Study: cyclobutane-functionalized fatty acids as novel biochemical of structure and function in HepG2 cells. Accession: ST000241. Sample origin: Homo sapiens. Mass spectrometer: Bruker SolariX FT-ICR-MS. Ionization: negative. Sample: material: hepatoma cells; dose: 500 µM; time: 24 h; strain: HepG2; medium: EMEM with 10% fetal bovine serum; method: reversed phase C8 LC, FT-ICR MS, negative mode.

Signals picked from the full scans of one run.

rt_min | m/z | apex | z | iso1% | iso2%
48.88 | 768.537 | 1.3e5 | - | - | -
48.88 | 766.520 | 1.2e5 | - | - | -
48.97 | 847.558 | 8.2e4 | - | - | -
49.07 | 830.591 | 7.5e4 | - | - | -
49.09 | 858.656 | 1.2e5 | - | - | -
49.13 | 858.599 | 1.4e5 | - | - | -
49.16 | 855.572 | 8.8e4 | - | - | -
49.18 | 740.506 | 7.2e4 | - | - | -
49.24 | 766.521 | 1.1e5 | - | - | -
49.28 | 808.578 | 7.2e4 | - | - | -
49.32 | 459.196 | 6.8e4 | - | - | -
49.34 | 1453.941 | 1.1e5 | - | - | -
49.34 | 1400.906 | 1.1e5 | - | - | -
49.35 | 751.514 | 1.1e5 | - | - | -
49.40 | 768.536 | 1.0e5 | - | - | -
49.49 | 459.196 | 7.0e4 | - | - | -
49.50 | 981.099 | 1.4e5 | - | - | -
49.56 | 1428.928 | 1.2e5 | - | - | -
49.65 | 981.098 | 1.3e5 | - | - | -
49.67 | 878.567 | 1.5e5 | 1 | 51 | -
49.67 | 855.571 | 1.0e5 | - | - | -
49.67 | 1426.914 | 9.1e4 | - | - | -
49.83 | 847.560 | 1.1e5 | - | - | -
49.83 | 1426.920 | 9.1e4 | - | - | -
49.86 | 832.573 | 1.3e5 | - | - | -
49.88 | 751.514 | 1.1e5 | - | - | -
49.88 | 855.571 | 9.7e4 | - | - | -
49.94 | 1425.915 | 1.1e5 | - | - | -
49.97 | 826.538 | 1.4e5 | - | - | -
49.97 | 858.599 | 1.1e5 | - | - | -
50.01 | 768.536 | 1.3e5 | - | - | -
50.01 | 808.579 | 9.6e4 | - | - | -
50.04 | 858.653 | 8.4e4 | - | - | -
50.06 | 878.567 | 1.3e5 | - | - | -
50.06 | 742.522 | 1.2e5 | - | - | -
50.10 | 833.589 | 8.0e4 | - | - | -
50.15 | 855.572 | 9.3e4 | - | - | -
50.22 | 898.554 | 9.7e4 | - | - | -
50.30 | 874.556 | 1.1e5 | - | - | -
50.33 | 649.004 | 8.2e4 | - | - | -
